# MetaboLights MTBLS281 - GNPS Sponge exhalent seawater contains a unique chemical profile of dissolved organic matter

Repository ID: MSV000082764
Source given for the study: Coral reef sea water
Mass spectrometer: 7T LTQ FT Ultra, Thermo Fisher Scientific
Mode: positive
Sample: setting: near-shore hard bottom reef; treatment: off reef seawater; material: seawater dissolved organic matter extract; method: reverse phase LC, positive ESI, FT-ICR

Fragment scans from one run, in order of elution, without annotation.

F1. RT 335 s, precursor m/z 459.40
{368.9506, 3}
{372.0861, 4}
{397.1730, 7}
{398.0832, 4}
{413.0525, 8}
{414.1220, 7}
{415.0789, 8}
{416.0861, 8}
{423.0876, 14}
{424.1223, 10}
{431.1572, 7}
{441.1257, 100}
{442.0047, 58}
{449.6961, 4}

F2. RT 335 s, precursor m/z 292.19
{204.0693, 10}
{228.1330, 5}
{230.1012, 8}
{232.0321, 11}
{233.1793, 7}
{246.0112, 22}
{247.0825, 12}
{248.1343, 21}
{248.9626, 6}
{256.1115, 8}
{257.0579, 6}
{264.1061, 21}
{274.1457, 100}
{275.0551, 32}

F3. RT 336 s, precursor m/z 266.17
{178.0657, 4}
{202.2132, 6}
{204.1154, 12}
{206.0252, 11}
{207.1956, 3}
{208.0867, 5}
{220.0648, 11}
{221.1327, 3}
{222.1179, 13}
{224.0708, 5}
{230.1365, 9}
{238.0752, 4}
{248.0985, 100}
{249.0408, 13}

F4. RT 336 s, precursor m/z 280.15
{162.9666, 7}
{164.0262, 12}
{182.1128, 7}
{218.0466, 9}
{220.1300, 10}
{222.0940, 42}
{234.0972, 20}
{235.0204, 6}
{236.1265, 16}
{248.1663, 6}
{252.0783, 8}
{262.0912, 100}
{263.0124, 20}
{270.8615, 6}

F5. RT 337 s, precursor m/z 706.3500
{492.1904, 8}
{604.4109, 6}
{617.0495, 7}
{642.5732, 7}
{644.2773, 7}
{646.2030, 9}
{652.0665, 6}
{662.2112, 12}
{670.3000, 33}
{671.2427, 11}
{685.4650, 7}
{688.1790, 100}
{689.1215, 33}
{697.7230, 13}

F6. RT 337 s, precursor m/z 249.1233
{177.1293, 6}
{189.0998, 17}
{190.0454, 6}
{202.0630, 5}
{203.1173, 41}
{204.0447, 10}
{205.0403, 11}
{206.9926, 9}
{219.1255, 6}
{220.1052, 7}
{221.0870, 8}
{230.1514, 24}
{231.0403, 100}
{232.0363, 17}

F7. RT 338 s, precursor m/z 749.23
{380.3057, 7}
{554.2027, 11}
{580.2985, 9}
{586.8347, 7}
{631.1959, 10}
{666.9001, 10}
{694.7763, 8}
{705.0988, 25}
{712.9035, 19}
{718.4030, 10}
{730.2056, 16}
{731.1247, 100}
{732.2366, 13}
{739.9693, 6}

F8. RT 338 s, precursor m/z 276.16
{202.1697, 7}
{214.2607, 7}
{216.0558, 13}
{217.0424, 6}
{230.0410, 18}
{231.0937, 5}
{232.1212, 17}
{234.1483, 4}
{240.0839, 7}
{246.1524, 4}
{248.1056, 17}
{258.1107, 100}
{258.9703, 24}
{267.1072, 7}

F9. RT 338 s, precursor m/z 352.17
{232.0833, 7}
{250.1641, 7}
{252.2535, 5}
{288.1406, 4}
{290.2137, 9}
{292.1365, 15}
{306.1720, 16}
{307.1678, 8}
{308.1727, 14}
{309.1133, 4}
{316.2608, 8}
{317.1609, 5}
{334.1076, 100}
{335.0346, 30}

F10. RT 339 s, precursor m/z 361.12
{298.2518, 8}
{299.1758, 8}
{300.2221, 10}
{301.0642, 6}
{302.1730, 6}
{314.1900, 5}
{315.1277, 16}
{316.2296, 19}
{317.1789, 17}
{318.1089, 8}
{325.0807, 14}
{342.1867, 36}
{343.1111, 100}
{344.1205, 38}

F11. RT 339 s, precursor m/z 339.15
{207.1378, 4}
{249.1473, 3}
{253.0568, 4}
{275.0058, 5}
{277.0587, 10}
{278.0032, 4}
{279.0080, 4}
{293.0922, 13}
{294.1053, 3}
{295.0977, 11}
{303.0007, 12}
{320.1545, 5}
{321.0394, 100}
{322.0583, 20}

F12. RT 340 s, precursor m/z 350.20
{260.1728, 4}
{276.1353, 4}
{288.0839, 9}
{289.1015, 5}
{290.0613, 5}
{304.0952, 14}
{305.0262, 7}
{306.1614, 16}
{307.2051, 5}
{314.1358, 9}
{315.1518, 8}
{322.1551, 5}
{332.1358, 100}
{333.0528, 37}

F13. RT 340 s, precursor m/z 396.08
{306.0860, 3}
{317.1722, 3}
{332.2099, 6}
{334.2089, 5}
{336.0996, 11}
{350.1761, 11}
{351.2278, 6}
{352.1430, 11}
{360.1367, 13}
{361.0797, 5}
{368.1186, 3}
{377.3097, 14}
{378.1068, 100}
{379.0739, 27}

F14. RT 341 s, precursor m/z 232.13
{148.1295, 7}
{158.1970, 5}
{172.1133, 9}
{173.2036, 9}
{186.0760, 30}
{187.2221, 9}
{188.1432, 16}
{190.0390, 21}
{196.1762, 12}
{200.0394, 12}
{204.0935, 16}
{214.1328, 100}
{214.9867, 20}
{217.0444, 12}

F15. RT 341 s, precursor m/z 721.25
{329.9327, 8}
{481.6860, 5}
{531.0955, 11}
{620.5840, 7}
{642.3685, 12}
{649.3695, 12}
{661.5164, 8}
{681.1860, 6}
{685.0446, 20}
{686.3697, 12}
{703.1694, 100}
{704.2554, 18}
{711.7129, 18}
{713.4094, 6}

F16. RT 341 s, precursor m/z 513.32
{380.0176, 5}
{396.9464, 3}
{451.1352, 12}
{454.0730, 4}
{467.1554, 11}
{468.1681, 8}
{469.1923, 9}
{470.2251, 6}
{477.1206, 18}
{478.1611, 8}
{482.2093, 3}
{494.5530, 7}
{495.0583, 100}
{496.1946, 35}

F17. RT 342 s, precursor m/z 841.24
{463.0499, 22}
{499.2256, 27}
{517.6274, 31}
{546.0358, 23}
{734.1262, 21}
{778.9530, 36}
{787.1249, 43}
{790.7211, 30}
{797.4066, 32}
{804.7560, 22}
{806.0574, 31}
{819.3752, 47}
{822.2352, 41}
{823.1194, 100}

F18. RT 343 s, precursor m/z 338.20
{234.2729, 3}
{274.1778, 4}
{276.1296, 10}
{277.2138, 4}
{278.1607, 10}
{292.1504, 16}
{293.2090, 11}
{294.2445, 18}
{302.0860, 12}
{303.1037, 4}
{310.2211, 5}
{320.1636, 100}
{321.1232, 32}
{328.9997, 5}

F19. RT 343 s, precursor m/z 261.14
{86.0870, 22}
{132.0493, 56}
{191.0104, 7}
{200.0558, 8}
{215.1441, 11}
{216.0953, 12}
{216.9997, 26}
{218.1274, 7}
{218.9875, 65}
{225.0151, 8}
{233.1080, 7}
{243.0554, 100}
{244.0732, 53}
{252.1737, 8}

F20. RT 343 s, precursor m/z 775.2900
{330.1925, 12}
{557.9924, 15}
{605.8461, 13}
{632.2321, 33}
{672.0969, 15}
{694.8077, 23}
{695.4452, 21}
{701.2907, 20}
{730.9414, 16}
{731.4996, 17}
{737.3294, 13}
{739.0981, 29}
{757.1162, 100}
{757.9482, 24}

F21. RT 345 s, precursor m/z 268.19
{156.0085, 8}
{190.0223, 7}
{204.0442, 2}
{206.2048, 3}
{208.1039, 8}
{210.0478, 3}
{222.1077, 12}
{223.0480, 4}
{224.1325, 6}
{232.1294, 5}
{240.2181, 2}
{250.0876, 100}
{251.0623, 9}
{259.1992, 2}

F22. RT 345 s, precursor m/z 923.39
{302.0674, 12}
{329.0279, 2}
{391.0985, 10}
{445.2849, 3}
{496.0202, 2}
{534.3004, 5}
{630.1367, 13}
{631.1500, 4}
{701.3307, 2}
{718.7076, 5}
{719.2651, 100}
{720.2667, 24}
{904.2393, 3}
{905.3312, 5}

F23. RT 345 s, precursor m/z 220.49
{162.0934, 9}
{163.1796, 8}
{173.9916, 13}
{174.9281, 18}
{176.0164, 14}
{177.0534, 9}
{178.0139, 24}
{179.0222, 14}
{188.0533, 8}
{192.0225, 19}
{193.1526, 21}
{202.0546, 96}
{203.0155, 100}
{203.9901, 19}

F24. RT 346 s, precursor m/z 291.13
{176.1411, 7}
{229.2023, 9}
{230.0910, 6}
{230.9677, 8}
{232.0832, 7}
{245.0533, 14}
{246.0519, 12}
{247.1380, 28}
{248.0754, 8}
{255.0872, 6}
{263.2292, 8}
{272.1855, 30}
{273.1127, 100}
{274.1817, 30}

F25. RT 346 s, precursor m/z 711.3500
{542.1694, 5}
{573.2543, 9}
{605.1676, 5}
{630.9548, 12}
{649.2894, 12}
{657.2698, 5}
{666.4773, 6}
{667.3813, 15}
{671.3444, 8}
{674.9443, 17}
{676.1567, 9}
{693.2230, 100}
{694.1419, 24}
{701.9019, 6}

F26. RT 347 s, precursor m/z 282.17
{180.0269, 4}
{193.9390, 6}
{208.0823, 13}
{220.0846, 6}
{222.1112, 12}
{226.1916, 4}
{236.1669, 22}
{238.1537, 9}
{246.1076, 10}
{250.2085, 5}
{254.2307, 11}
{263.1682, 4}
{264.1083, 100}
{265.0807, 14}

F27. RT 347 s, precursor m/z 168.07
{97.9987, 4}
{107.9278, 6}
{108.9004, 3}
{111.9841, 8}
{122.0688, 3}
{123.0347, 2}
{123.9712, 11}
{125.0034, 4}
{125.9313, 100}
{135.8996, 4}
{138.0237, 9}
{139.9539, 13}
{149.9430, 51}
{150.9126, 10}

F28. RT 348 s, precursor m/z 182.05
{109.9737, 9}
{112.0174, 5}
{114.0377, 5}
{126.0569, 6}
{134.0053, 13}
{135.8406, 20}
{136.8758, 6}
{138.0164, 8}
{140.0496, 28}
{150.0701, 13}
{154.0268, 14}
{154.9762, 5}
{164.0735, 100}
{164.9541, 19}

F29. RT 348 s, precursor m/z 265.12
{176.0475, 4}
{177.2215, 4}
{178.9921, 4}
{193.1153, 4}
{203.1078, 3}
{205.1196, 9}
{206.1889, 4}
{219.0651, 9}
{220.1131, 5}
{221.0442, 51}
{223.0589, 4}
{237.0937, 8}
{247.0964, 100}
{248.0561, 11}

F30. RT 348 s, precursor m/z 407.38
{345.1887, 9}
{346.2194, 6}
{347.3285, 5}
{361.1620, 14}
{362.1815, 12}
{363.1099, 21}
{364.2136, 8}
{370.9334, 12}
{371.9334, 6}
{378.9988, 5}
{389.0727, 100}
{390.0906, 57}
{390.9605, 5}
{398.1035, 5}
